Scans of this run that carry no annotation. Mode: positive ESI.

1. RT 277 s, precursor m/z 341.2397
> 323.198 [1000]
> 339.192 [489]
> 279.177 [356]
> 159.075 [335]
> 133.097 [309]
> 324.206 [309]
> 339.255 [266]
> 141.070 [262]
> 254.309 [262]
> 325.226 [236]
> 258.083 [228]
> 261.160 [228]
> 180.075 [223]
> 213.118 [223]
> 319.021 [223]
> 324.246 [219]
> 339.156 [215]
> 199.144 [210]
> 179.139 [206]
> 131.089 [202]
> 139.072 [202]
> 306.182 [202]
> 163.107 [198]
> 221.162 [198]
> 242.290 [198]
> 281.180 [198]
> 299.164 [198]
> 299.202 [198]

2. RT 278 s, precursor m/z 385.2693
> 383.218 [1000]
> 367.222 [434]
> 368.227 [241]
> 339.191 [180]
> 283.093 [139]
> 257.137 [113]
> 172.088 [107]
> 190.098 [105]
> 325.161 [103]
> 109.104 [102]
> 257.965 [102]
> 299.161 [100]
> 77.875 [98]
> 220.104 [98]
> 249.110 [98]
> 284.100 [92]
> 321.180 [92]
> 227.101 [90]
> 262.115 [90]
> 147.079 [88]
> 159.083 [88]
> 179.066 [88]
> 205.067 [86]
> 369.194 [85]
> 223.073 [83]
> 171.050 [81]
> 169.104 [79]
> 308.901 [79]

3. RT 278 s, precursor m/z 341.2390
> 323.199 [1000]
> 193.100 [431]
> 159.085 [383]
> 131.083 [340]
> 145.100 [335]
> 142.076 [301]
> 281.187 [301]
> 299.168 [273]
> 167.083 [258]
> 149.097 [254]
> 184.993 [254]
> 324.195 [254]
> 276.202 [249]
> 143.081 [239]
> 195.110 [234]
> 199.145 [230]
> 219.885 [230]
> 201.057 [225]
> 339.253 [220]
> 339.193 [215]
> 262.118 [211]
> 286.052 [206]
> 331.076 [206]
> 262.160 [201]
> 274.172 [201]
> 284.200 [201]
> 116.063 [191]
> 172.124 [191]

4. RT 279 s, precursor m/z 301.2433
> 299.201 [1000]
> 283.205 [884]
> 157.102 [551]
> 131.085 [473]
> 187.148 [461]
> 117.070 [459]
> 159.117 [395]
> 145.102 [363]
> 173.132 [357]
> 265.191 [310]
> 185.132 [285]
> 141.068 [277]
> 135.114 [258]
> 163.073 [244]
> 91.053 [240]
> 105.070 [238]
> 147.114 [238]
> 119.089 [235]
> 201.129 [225]
> 201.166 [219]
> 259.172 [219]
> 195.116 [217]
> 129.069 [211]
> 197.131 [205]
> 120.085 [198]
> 221.152 [194]
> 255.175 [194]
> 169.099 [192]

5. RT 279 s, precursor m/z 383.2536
> 381.200 [1000]
> 245.109 [428]
> 321.187 [381]
> 367.224 [347]
> 267.139 [328]
> 381.159 [328]
> 163.077 [262]
> 185.020 [262]
> 298.091 [243]
> 309.153 [233]
> 345.183 [228]
> 157.102 [224]
> 221.153 [224]
> 363.193 [224]
> 166.968 [219]
> 269.085 [219]
> 283.084 [219]
> 337.177 [219]
> 339.197 [219]
> 364.185 [219]
> 284.110 [214]
> 364.278 [214]
> 322.191 [205]
> 288.129 [200]
> 341.201 [195]
> 128.060 [190]
> 281.186 [190]
> 172.109 [186]

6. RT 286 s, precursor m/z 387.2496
> 385.235 [1000]
> 385.195 [240]
> 297.144 [131]
> 339.153 [131]
> 249.153 [104]
> 248.068 [102]
> 372.299 [97]
> 330.979 [93]
> 340.148 [93]
> 309.199 [92]
> 149.002 [90]
> 195.083 [90]
> 257.158 [86]
> 339.201 [86]
> 167.037 [85]
> 353.224 [85]
> 163.113 [83]
> 167.107 [83]
> 231.091 [83]
> 351.244 [83]
> 356.865 [81]
> 273.149 [78]
> 302.155 [78]
> 340.173 [76]
> 220.199 [74]
> 257.113 [74]
> 261.106 [74]
> 267.140 [74]

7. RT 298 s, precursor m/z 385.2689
> 309.204 [1000]
> 383.222 [682]
> 339.155 [209]
> 207.098 [206]
> 291.198 [204]
> 215.083 [179]
> 253.102 [166]
> 170.021 [160]
> 291.161 [160]
> 310.208 [160]
> 279.098 [144]
> 383.335 [144]
> 358.197 [141]
> 211.071 [136]
> 340.145 [136]
> 269.151 [130]
> 307.211 [130]
> 289.076 [128]
> 205.081 [125]
> 165.057 [122]
> 183.950 [122]
> 304.767 [122]
> 313.170 [122]
> 115.086 [120]
> 149.058 [120]
> 321.037 [117]
> 195.097 [114]
> 197.118 [114]

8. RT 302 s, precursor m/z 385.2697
> 309.202 [1000]
> 383.217 [863]
> 207.100 [219]
> 299.123 [212]
> 307.162 [168]
> 310.206 [144]
> 343.178 [98]
> 110.104 [77]
> 178.913 [77]
> 186.113 [77]
> 182.837 [74]
> 310.165 [74]
> 347.293 [73]
> 366.736 [71]
> 64.965 [70]
> 344.868 [70]
> 228.915 [67]
> 253.044 [67]
> 134.998 [64]
> 232.154 [64]
> 324.135 [64]
> 98.975 [63]
> 118.087 [63]
> 153.994 [63]
> 257.097 [63]
> 319.220 [63]
> 382.209 [63]
> 211.065 [62]

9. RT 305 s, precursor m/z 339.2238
> 337.106 [1000]
> 337.236 [959]
> 263.176 [244]
> 175.108 [199]
> 191.004 [199]
> 313.077 [188]
> 229.076 [180]
> 315.102 [177]
> 153.059 [173]
> 175.148 [169]
> 197.159 [169]
> 143.155 [165]
> 267.178 [162]
> 105.072 [158]
> 133.067 [158]
> 201.043 [158]
> 239.140 [158]
> 316.060 [158]
> 185.047 [154]
> 245.050 [150]
> 201.105 [147]
> 258.282 [147]
> 281.185 [147]
> 324.207 [147]
> 331.138 [147]
> 323.195 [143]
> 211.066 [139]
> 225.124 [139]

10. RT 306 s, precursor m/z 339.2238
> 337.237 [1000]
> 337.103 [537]
> 323.197 [294]
> 273.132 [253]
> 150.962 [199]
> 326.141 [196]
> 135.079 [186]
> 239.147 [183]
> 197.100 [166]
> 257.113 [159]
> 241.117 [156]
> 211.156 [152]
> 277.079 [152]
> 180.102 [145]
> 221.061 [145]
> 262.109 [145]
> 328.226 [142]
> 330.914 [142]
> 331.348 [142]
> 283.141 [139]
> 301.054 [139]
> 101.889 [132]
> 131.086 [132]
> 137.060 [132]
> 319.128 [132]
> 247.081 [128]
> 296.729 [128]
> 315.993 [128]

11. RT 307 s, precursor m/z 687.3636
> 609.269 [1000]
> 613.267 [523]
> 485.214 [485]
> 521.681 [462]
> 627.270 [462]
> 521.322 [447]
> 432.229 [424]
> 279.127 [417]
> 499.235 [417]
> 685.367 [402]
> 526.309 [394]
> 226.949 [386]
> 491.256 [386]
> 95.044 [379]
> 484.307 [379]
> 588.817 [379]
> 526.231 [371]
> 603.295 [371]
> 368.217 [364]
> 529.258 [364]
> 541.293 [364]
> 285.134 [356]
> 556.303 [349]
> 683.754 [341]
> 293.198 [333]
> 319.181 [333]
> 321.136 [333]
> 356.162 [333]

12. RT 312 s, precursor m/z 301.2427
> 299.201 [1000]
> 217.120 [613]
> 157.100 [524]
> 117.068 [487]
> 183.117 [445]
> 119.087 [434]
> 169.096 [419]
> 263.184 [393]
> 158.106 [387]
> 129.087 [382]
> 283.204 [377]
> 105.071 [366]
> 225.162 [361]
> 145.101 [356]
> 213.127 [330]
> 141.077 [325]
> 234.092 [325]
> 223.158 [319]
> 103.955 [304]
> 179.111 [304]
> 228.147 [304]
> 203.114 [293]
> 155.088 [283]
> 131.088 [278]
> 133.101 [278]
> 177.155 [278]
> 207.138 [272]
> 142.078 [267]

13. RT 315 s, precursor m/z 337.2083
> 335.218 [1000]
> 265.149 [335]
> 232.925 [324]
> 203.085 [318]
> 313.137 [307]
> 177.126 [296]
> 95.111 [290]
> 250.105 [285]
> 127.111 [257]
> 180.097 [257]
> 297.971 [257]
> 133.066 [251]
> 262.150 [251]
> 227.949 [246]
> 258.279 [246]
> 252.965 [240]
> 299.126 [240]
> 144.980 [229]
> 259.284 [223]
> 262.050 [212]
> 128.062 [207]
> 187.159 [207]
> 208.024 [207]
> 247.118 [207]
> 293.126 [207]
> 156.026 [201]
> 221.876 [195]
> 254.858 [195]

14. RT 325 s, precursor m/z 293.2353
> 291.193 [1000]
> 273.215 [316]
> 160.130 [290]
> 239.051 [239]
> 275.206 [210]
> 145.097 [202]
> 197.050 [202]
> 266.284 [191]
> 109.069 [188]
> 115.915 [188]
> 149.094 [180]
> 261.294 [180]
> 194.952 [173]
> 82.029 [169]
> 203.176 [165]
> 143.086 [162]
> 173.131 [162]
> 274.218 [162]
> 218.074 [158]
> 239.171 [158]
> 252.048 [158]
> 135.109 [154]
> 276.189 [151]
> 277.073 [151]
> 179.150 [147]
> 154.939 [143]
> 181.116 [143]
> 209.116 [143]

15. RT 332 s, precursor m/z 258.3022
> 256.262 [1000]
> 189.164 [641]
> 179.963 [578]
> 240.263 [547]
> 256.300 [539]
> 207.184 [500]
> 211.219 [477]
> 192.095 [430]
> 158.973 [406]
> 236.982 [406]
> 197.167 [398]
> 214.917 [398]
> 123.116 [391]
> 128.949 [391]
> 197.973 [391]
> 239.109 [391]
> 159.081 [383]
> 212.996 [383]
> 100.077 [375]
> 207.078 [367]
> 238.083 [367]
> 148.117 [344]
> 222.234 [344]
> 130.074 [328]
> 155.974 [328]
> 243.136 [328]
> 133.104 [320]
> 141.124 [320]

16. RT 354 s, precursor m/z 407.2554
> 347.203 [1000]
> 405.264 [787]
> 387.155 [709]
> 405.223 [631]
> 398.173 [602]
> 181.961 [544]
> 378.205 [544]
> 232.928 [524]
> 379.677 [515]
> 390.671 [515]
> 403.154 [515]
> 392.252 [505]
> 405.187 [505]
> 390.243 [486]
> 384.204 [466]
> 310.074 [456]
> 391.194 [456]
> 123.078 [447]
> 317.168 [447]
> 343.189 [447]
> 369.355 [447]
> 208.878 [437]
> 321.141 [437]
> 109.102 [417]
> 120.085 [417]
> 132.091 [417]
> 218.948 [417]
> 326.116 [417]

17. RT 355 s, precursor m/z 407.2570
> 367.243 [1000]
> 301.123 [969]
> 347.203 [894]
> 405.202 [879]
> 171.118 [833]
> 316.155 [833]
> 100.077 [818]
> 163.133 [803]
> 195.086 [803]
> 329.185 [788]
> 303.060 [773]
> 195.219 [742]
> 239.082 [727]
> 258.276 [712]
> 391.021 [712]
> 292.902 [666]
> 348.207 [651]
> 354.687 [651]
> 105.070 [636]
> 204.022 [636]
> 364.073 [636]
> 292.936 [621]
> 135.083 [606]
> 211.144 [606]
> 392.266 [606]
> 273.148 [591]
> 305.152 [591]
> 318.186 [591]

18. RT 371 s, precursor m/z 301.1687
> 299.197 [1000]
> 218.138 [959]
> 135.065 [917]
> 121.103 [875]
> 273.180 [847]
> 185.129 [820]
> 258.276 [792]
> 238.227 [750]
> 149.063 [708]
> 171.117 [695]
> 265.190 [695]
> 212.116 [667]
> 98.975 [653]
> 187.145 [653]
> 129.068 [639]
> 66.033 [625]
> 149.031 [625]
> 201.127 [625]
> 119.088 [611]
> 137.133 [611]
> 209.130 [611]
> 283.195 [611]
> 162.969 [584]
> 207.137 [584]
> 249.193 [584]
> 178.984 [569]
> 191.100 [556]
> 220.933 [556]

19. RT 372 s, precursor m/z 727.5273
> 256.162 [1000]
> 588.293 [1000]
> 363.207 [946]
> 534.120 [891]
> 197.102 [873]
> 273.147 [873]
> 725.405 [873]
> 145.066 [837]
> 391.292 [819]
> 159.121 [800]
> 165.953 [800]
> 724.532 [800]
> 133.087 [782]
> 141.017 [782]
> 356.202 [782]
> 421.239 [782]
> 226.952 [764]
> 376.109 [764]
> 475.698 [764]
> 650.315 [764]
> 703.680 [764]
> 202.093 [746]
> 348.265 [746]
> 502.196 [746]
> 700.363 [746]
> 589.941 [728]
> 613.026 [728]
> 665.367 [728]

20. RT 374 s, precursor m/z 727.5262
> 289.143 [1000]
> 725.423 [691]
> 226.950 [679]
> 498.769 [643]
> 613.288 [631]
> 97.100 [619]
> 282.084 [619]
> 725.342 [619]
> 158.108 [583]
> 371.178 [572]
> 274.155 [560]
> 646.378 [548]
> 655.778 [548]
> 220.092 [536]
> 324.181 [536]
> 110.104 [524]
> 362.044 [524]
> 398.923 [524]
> 125.102 [512]
> 301.140 [512]
> 449.208 [512]
> 396.234 [500]
> 466.086 [500]
> 477.685 [500]
> 275.131 [488]
> 181.118 [476]
> 233.113 [476]
> 252.895 [464]

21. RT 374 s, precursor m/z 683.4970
> 109.849 [1000]
> 560.292 [924]
> 228.084 [879]
> 367.197 [773]
> 273.131 [758]
> 466.323 [758]
> 357.198 [728]
> 310.859 [697]
> 261.992 [682]
> 567.304 [682]
> 155.065 [667]
> 612.273 [667]
> 418.296 [651]
> 156.093 [636]
> 229.122 [621]
> 319.174 [621]
> 385.230 [621]
> 617.484 [621]
> 213.127 [606]
> 340.125 [606]
> 219.139 [591]
> 239.110 [591]
> 523.204 [591]
> 531.008 [591]
> 540.196 [591]
> 656.843 [591]
> 205.104 [576]
> 400.253 [561]

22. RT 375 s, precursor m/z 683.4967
> 403.240 [1000]
> 668.295 [938]
> 478.843 [844]
> 436.077 [828]
> 497.832 [812]
> 666.904 [797]
> 467.294 [750]
> 522.267 [750]
> 593.219 [750]
> 387.135 [734]
> 597.341 [734]
> 667.331 [734]
> 276.159 [719]
> 239.094 [703]
> 252.136 [703]
> 276.040 [703]
> 387.252 [703]
> 145.100 [688]
> 194.092 [688]
> 215.148 [688]
> 373.144 [688]
> 549.258 [688]
> 633.361 [688]
> 184.117 [672]
> 266.064 [672]
> 391.202 [672]
> 524.251 [672]
> 207.144 [656]

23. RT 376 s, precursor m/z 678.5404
> 399.250 [1000]
> 661.457 [804]
> 226.951 [770]
> 247.216 [690]
> 185.126 [655]
> 490.708 [655]
> 385.177 [632]
> 395.164 [621]
> 293.051 [598]
> 409.397 [586]
> 335.188 [575]
> 253.116 [563]
> 385.226 [551]
> 457.044 [551]
> 168.109 [540]
> 403.200 [540]
> 294.935 [529]
> 298.181 [529]
> 411.115 [529]
> 407.210 [506]
> 273.222 [494]
> 336.234 [494]
> 217.120 [483]
> 313.267 [483]
> 343.130 [483]
> 363.234 [483]
> 676.285 [460]
> 158.965 [448]

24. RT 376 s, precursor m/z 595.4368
> 206.898 [1000]
> 246.109 [935]
> 462.849 [935]
> 162.171 [871]
> 333.260 [838]
> 199.103 [822]
> 398.848 [822]
> 518.857 [822]
> 319.235 [806]
> 183.098 [709]
> 210.107 [709]
> 287.026 [709]
> 323.101 [709]
> 593.418 [677]
> 184.104 [661]
> 377.234 [645]
> 509.268 [645]
> 331.152 [629]
> 170.091 [613]
> 317.207 [613]
> 343.219 [613]
> 158.963 [597]
> 322.983 [597]
> 510.275 [597]
> 307.221 [581]
> 330.135 [581]
> 347.164 [581]
> 419.160 [581]

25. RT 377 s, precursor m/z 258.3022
> 256.298 [1000]
> 195.136 [577]
> 239.096 [541]
> 224.245 [530]
> 247.118 [530]
> 200.930 [494]
> 214.766 [459]
> 163.145 [423]
> 256.266 [377]

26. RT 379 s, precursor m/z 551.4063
> 549.236 [1000]
> 465.811 [753]
> 280.252 [727]
> 344.277 [701]
> 424.673 [688]
> 432.224 [675]
> 288.156 [649]
> 333.776 [649]
> 428.900 [637]
> 465.243 [637]
> 331.185 [623]
> 377.299 [623]
> 123.116 [610]
> 508.684 [610]
> 331.112 [597]
> 96.020 [584]
> 471.248 [584]
> 486.858 [584]
> 256.966 [571]
> 274.145 [558]
> 518.838 [558]
> 297.188 [546]
> 321.146 [546]
> 508.967 [546]
> 509.991 [546]
> 156.073 [532]
> 171.055 [532]
> 454.155 [532]

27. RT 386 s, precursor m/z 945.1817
> 447.067 [1000]
> 485.043 [957]
> 483.042 [686]
> 449.063 [477]
> 486.047 [381]
> 484.049 [297]
> 487.038 [260]
> 448.071 [172]
> 450.069 [145]
> 488.041 [119]
> 451.055 [114]
> 425.094 [97]
> 188.054 [75]
> 843.900 [70]
> 452.070 [68]
> 253.101 [66]
> 743.957 [66]
> 226.947 [65]
> 420.354 [64]
> 202.057 [62]
> 241.083 [62]
> 389.112 [62]
> 413.090 [60]
> 448.195 [60]
> 579.087 [59]
> 302.215 [56]
> 405.100 [56]
> 408.150 [56]

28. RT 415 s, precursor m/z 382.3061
> 119.089 [1000]
> 225.050 [962]
> 282.904 [923]
> 315.830 [904]
> 158.966 [885]
> 255.176 [885]
> 303.136 [885]
> 344.064 [885]
> 202.068 [846]
> 232.958 [827]
> 305.201 [808]
> 334.879 [808]
> 204.051 [769]
> 281.249 [731]
> 237.108 [712]
> 323.205 [712]
> 247.050 [673]

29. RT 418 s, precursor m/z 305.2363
> 303.142 [1000]
> 267.205 [718]
> 303.237 [496]
> 240.188 [479]
> 256.877 [410]
> 255.129 [402]
> 279.134 [402]
> 238.975 [385]
> 287.211 [385]
> 149.017 [359]
> 235.129 [359]
> 197.025 [342]
> 240.849 [333]
> 281.092 [333]
> 233.183 [325]
> 158.933 [316]
> 247.237 [299]

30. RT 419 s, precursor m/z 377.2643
> 375.251 [1000]
> 324.171 [255]
> 204.890 [228]
> 325.157 [216]
> 153.806 [212]
> 141.815 [209]
> 297.181 [209]
> 259.114 [201]
> 195.119 [185]
> 264.929 [185]
> 146.075 [182]
> 267.198 [182]
> 201.127 [170]
> 232.272 [170]
> 361.178 [170]
> 258.180 [166]
> 320.836 [162]
> 195.002 [154]
> 267.006 [154]
> 281.065 [151]
> 318.048 [151]
> 255.192 [147]
> 275.056 [147]
> 263.118 [139]
> 304.999 [135]

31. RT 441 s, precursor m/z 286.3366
> 284.328 [1000]
> 284.295 [591]
> 268.297 [306]
> 278.100 [223]
> 284.176 [211]
> 220.945 [198]
> 260.053 [198]
> 243.157 [190]
> 259.149 [190]
> 115.072 [182]
> 116.112 [182]
> 87.974 [178]
> 244.052 [174]
> 163.018 [169]

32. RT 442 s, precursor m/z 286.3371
> 284.328 [1000]
> 220.937 [452]
> 284.295 [352]
> 268.296 [292]
> 201.132 [226]
> 159.085 [207]
> 219.743 [174]
> 215.060 [170]
> 104.135 [156]
> 199.108 [156]
> 266.280 [156]
> 243.045 [152]
> 106.073 [148]
> 222.088 [148]
> 140.149 [133]

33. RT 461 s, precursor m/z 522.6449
> 507.504 [1000]
> 226.949 [939]
> 520.341 [915]
> 519.359 [780]
> 390.686 [671]
> 500.089 [659]
> 203.985 [646]
> 372.989 [634]
> 278.123 [610]
> 431.169 [597]
> 476.936 [597]
> 251.201 [585]
> 220.928 [573]
> 315.119 [573]
> 476.258 [549]
> 229.125 [537]
> 273.187 [537]
> 359.326 [537]
> 388.835 [537]
> 265.106 [524]
> 388.867 [524]
> 413.130 [524]
> 430.884 [524]
> 238.079 [512]
> 250.896 [488]
> 417.742 [488]
> 437.873 [488]
> 270.315 [463]

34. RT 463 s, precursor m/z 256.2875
> 121.165 [1000]
> 214.923 [952]
> 228.006 [952]
> 238.092 [936]
> 87.097 [871]
> 212.233 [823]
> 240.265 [823]
> 238.116 [806]
> 129.852 [791]
> 189.168 [758]
> 197.023 [758]
> 211.951 [742]
> 129.884 [726]
> 195.099 [726]
> 95.086 [710]
> 200.194 [710]
> 189.974 [694]
> 236.207 [694]
> 116.086 [662]
> 241.046 [662]
> 87.119 [645]
> 123.116 [613]
> 172.176 [613]
> 89.023 [597]
> 194.985 [597]
> 102.092 [581]
> 209.153 [565]

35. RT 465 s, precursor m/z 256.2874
> 195.953 [1000]
> 140.108 [941]
> 116.106 [921]
> 135.109 [921]
> 187.167 [902]
> 221.227 [902]
> 190.173 [863]
> 102.088 [843]
> 144.140 [804]
> 167.011 [804]
> 238.946 [784]
> 85.959 [765]
> 209.119 [765]
> 144.009 [745]
> 235.199 [725]
> 207.163 [706]
> 214.014 [706]
> 134.104 [686]

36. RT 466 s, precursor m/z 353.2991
> 351.248 [1000]
> 350.750 [565]
> 257.160 [533]
> 267.158 [522]
> 311.196 [489]
> 138.880 [478]
> 288.924 [468]
> 294.900 [446]
> 351.142 [446]
> 231.139 [424]
> 313.253 [424]
> 124.120 [413]
> 307.175 [413]
> 332.878 [402]
> 225.115 [392]
> 113.081 [381]
> 309.891 [381]
> 351.369 [381]
> 351.218 [370]

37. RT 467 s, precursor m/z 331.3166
> 313.273 [1000]
> 239.236 [372]
> 314.273 [195]
> 93.073 [140]
> 163.071 [115]
> 165.168 [115]
> 329.178 [110]
> 257.248 [108]
> 313.175 [106]
> 329.253 [103]
> 288.145 [101]
> 109.101 [99]
> 204.824 [99]
> 312.148 [99]
> 95.088 [97]
> 124.122 [94]
> 303.908 [92]
> 188.897 [87]
> 222.228 [87]
> 317.079 [87]
> 167.142 [85]
> 123.115 [83]
> 258.243 [83]
> 240.236 [76]

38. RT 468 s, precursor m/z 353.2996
> 131.000 [1000]
> 350.747 [951]
> 305.357 [902]
> 313.750 [902]
> 175.150 [885]
> 135.115 [820]
> 331.314 [820]
> 351.174 [804]
> 328.910 [771]
> 113.076 [738]
> 152.017 [722]
> 288.916 [722]
> 351.254 [705]
> 264.129 [689]
> 168.974 [672]
> 159.040 [656]
> 200.078 [656]
> 291.190 [656]
> 351.279 [623]
> 158.960 [590]
> 188.930 [590]
> 220.936 [590]
> 313.298 [590]
> 314.298 [574]
> 338.341 [492]

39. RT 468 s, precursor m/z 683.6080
> 353.266 [1000]
> 354.267 [218]
> 573.273 [79]
> 177.104 [77]
> 351.237 [77]
> 590.284 [77]
> 184.809 [74]
> 618.821 [74]
> 159.978 [73]
> 227.955 [73]
> 508.293 [73]
> 205.126 [69]
> 291.160 [69]
> 364.768 [69]
> 581.027 [69]
> 316.204 [68]
> 226.114 [66]
> 402.177 [65]
> 356.278 [63]
> 583.323 [63]
> 614.786 [63]
> 227.123 [62]
> 508.248 [62]
> 565.281 [62]
> 681.395 [60]
> 497.147 [57]
> 240.083 [55]
> 494.577 [55]

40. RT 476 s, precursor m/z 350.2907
> 313.203 [1000]
> 295.192 [879]
> 313.270 [730]
> 223.046 [447]
> 109.104 [390]
> 170.137 [376]
> 331.280 [355]
> 348.183 [355]
> 142.156 [312]
> 191.020 [312]
> 328.048 [312]
> 232.842 [305]
> 314.273 [305]
> 331.216 [305]
> 94.016 [298]
> 119.854 [291]
> 226.910 [291]
> 257.243 [291]
> 313.319 [291]
> 131.003 [284]
> 177.112 [284]
> 296.191 [284]
> 314.203 [284]
> 323.221 [284]
> 131.029 [277]
> 209.087 [277]
> 239.237 [277]
> 301.025 [277]

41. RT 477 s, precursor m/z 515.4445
> 350.257 [1000]
> 350.759 [454]
> 313.203 [212]
> 231.141 [183]
> 295.193 [141]
> 387.239 [103]
> 112.025 [103]
> 223.050 [97]
> 352.256 [79]
> 292.193 [48]
> 388.234 [48]
> 232.144 [45]
> 351.265 [45]
> 347.760 [45]
> 209.977 [42]
> 222.136 [41]
> 296.202 [41]
> 341.711 [41]
> 233.132 [40]
> 351.759 [39]
> 479.299 [39]
> 240.154 [37]
> 378.830 [37]
> 193.036 [36]
> 95.086 [35]
> 189.009 [35]
> 224.057 [35]
> 239.238 [35]

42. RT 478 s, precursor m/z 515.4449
> 350.256 [1000]
> 350.759 [703]
> 231.142 [181]
> 313.207 [129]
> 387.239 [127]
> 223.050 [116]
> 351.261 [107]
> 295.192 [103]
> 112.026 [102]
> 405.243 [78]
> 313.302 [74]
> 131.003 [72]
> 331.215 [62]
> 313.266 [59]
> 149.011 [57]
> 339.223 [52]
> 371.277 [50]
> 227.042 [49]
> 132.006 [48]
> 359.265 [48]
> 211.065 [47]
> 108.052 [45]
> 103.025 [44]
> 371.775 [43]
> 196.020 [42]
> 224.059 [42]
> 475.208 [42]
> 370.779 [42]

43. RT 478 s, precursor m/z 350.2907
> 223.045 [1000]
> 313.205 [946]
> 112.028 [688]
> 295.195 [634]
> 231.142 [516]
> 332.277 [473]
> 191.023 [457]
> 131.002 [446]
> 313.273 [436]
> 296.200 [419]
> 348.283 [419]
> 239.235 [403]
> 266.118 [301]
> 314.105 [301]
> 295.940 [290]
> 252.155 [285]
> 327.741 [274]
> 331.283 [269]
> 109.095 [253]
> 105.116 [237]
> 331.216 [231]
> 304.314 [220]
> 332.086 [220]
> 347.174 [220]
> 97.097 [215]
> 314.292 [215]
> 348.190 [210]

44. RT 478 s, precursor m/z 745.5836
> 415.234 [1000]
> 295.194 [937]
> 699.505 [401]
> 416.240 [345]
> 331.216 [278]
> 313.204 [252]
> 369.231 [218]
> 332.207 [177]
> 387.238 [171]
> 296.200 [161]
> 417.253 [151]
> 413.267 [117]
> 223.044 [113]
> 410.924 [111]
> 305.071 [109]
> 415.353 [105]
> 165.090 [101]
> 391.103 [99]
> 437.265 [99]
> 697.290 [99]
> 296.077 [95]
> 625.477 [95]
> 297.198 [93]
> 698.129 [93]
> 743.418 [91]
> 362.183 [87]
> 99.864 [85]
> 605.382 [85]

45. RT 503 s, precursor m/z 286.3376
> 284.291 [1000]
> 144.104 [879]
> 159.118 [879]
> 96.086 [862]
> 122.055 [724]
> 132.989 [690]
> 184.892 [655]
> 268.258 [655]
> 220.929 [638]
> 284.336 [638]
> 211.086 [604]
> 268.300 [586]

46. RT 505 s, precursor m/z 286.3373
> 284.298 [1000]
> 268.299 [923]
> 284.336 [846]
> 246.102 [725]
> 242.233 [572]
> 175.016 [527]
> 161.014 [495]
> 199.055 [484]
> 201.080 [484]
> 228.141 [473]
> 169.020 [461]
> 284.149 [461]
> 159.963 [451]
> 278.136 [451]
> 127.904 [396]
> 215.808 [385]

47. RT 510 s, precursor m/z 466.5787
> 242.292 [1000]
> 353.269 [901]
> 194.929 [860]
> 464.214 [803]
> 110.961 [760]
> 295.170 [760]
> 347.708 [732]
> 463.284 [732]
> 262.912 [676]
> 330.901 [676]
> 183.116 [662]
> 243.952 [648]
> 396.913 [648]
> 355.229 [634]
> 431.268 [606]
> 269.717 [578]
> 365.334 [564]
> 464.445 [549]
> 420.185 [535]
> 414.968 [521]
> 423.332 [521]
> 261.142 [507]
> 283.308 [507]
> 381.333 [507]
> 385.385 [507]
> 385.170 [493]
> 265.961 [451]

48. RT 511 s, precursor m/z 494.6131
> 161.019 [1000]
> 182.024 [807]
> 424.896 [774]
> 358.843 [758]
> 226.953 [709]
> 152.946 [661]
> 242.278 [661]
> 362.930 [661]
> 288.925 [645]
> 350.884 [645]
> 158.960 [629]
> 184.106 [613]
> 491.302 [613]
> 309.173 [581]
> 433.772 [564]
> 249.810 [468]

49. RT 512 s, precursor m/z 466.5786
> 463.781 [1000]
> 242.285 [562]
> 353.275 [479]
> 246.855 [396]
> 453.696 [347]
> 427.186 [340]
> 243.287 [333]
> 325.895 [333]
> 400.024 [333]
> 157.091 [326]
> 463.270 [326]
> 464.276 [326]
> 135.053 [319]
> 203.039 [319]
> 265.972 [319]
> 356.235 [312]
> 239.140 [306]
> 271.311 [299]
> 177.913 [292]
> 375.857 [285]
> 322.874 [278]
> 330.246 [271]
> 355.223 [271]
> 409.243 [271]
> 263.117 [264]
> 214.252 [257]
> 215.246 [257]
> 304.929 [257]

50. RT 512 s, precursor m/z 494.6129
> 399.192 [1000]
> 492.803 [873]
> 166.086 [841]
> 288.926 [778]
> 428.882 [714]
> 269.093 [698]
> 378.095 [682]
> 193.094 [650]
> 356.915 [650]
> 423.824 [650]
> 346.110 [635]
> 292.948 [619]
> 351.768 [619]
> 220.942 [603]
> 366.140 [603]
> 159.960 [587]
> 227.108 [587]
> 294.931 [555]
> 470.758 [555]
> 226.953 [508]

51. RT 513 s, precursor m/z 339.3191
> 337.105 [1000]
> 337.278 [456]
> 135.014 [448]
> 273.180 [392]
> 201.853 [384]
> 136.126 [376]
> 183.982 [376]
> 169.057 [336]
> 265.028 [336]
> 264.112 [328]
> 310.921 [328]
> 337.205 [328]
> 274.923 [312]
> 169.100 [296]
> 221.226 [288]
> 249.146 [288]
> 252.139 [288]
> 225.187 [280]
> 240.224 [280]

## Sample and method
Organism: Cyanobacteria
Instrument: maXis
Preparation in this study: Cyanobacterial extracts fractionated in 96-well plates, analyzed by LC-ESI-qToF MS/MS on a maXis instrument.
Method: LC-ESI-qToF MS/MS, maXis
Data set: Cyanobacteria
Accession: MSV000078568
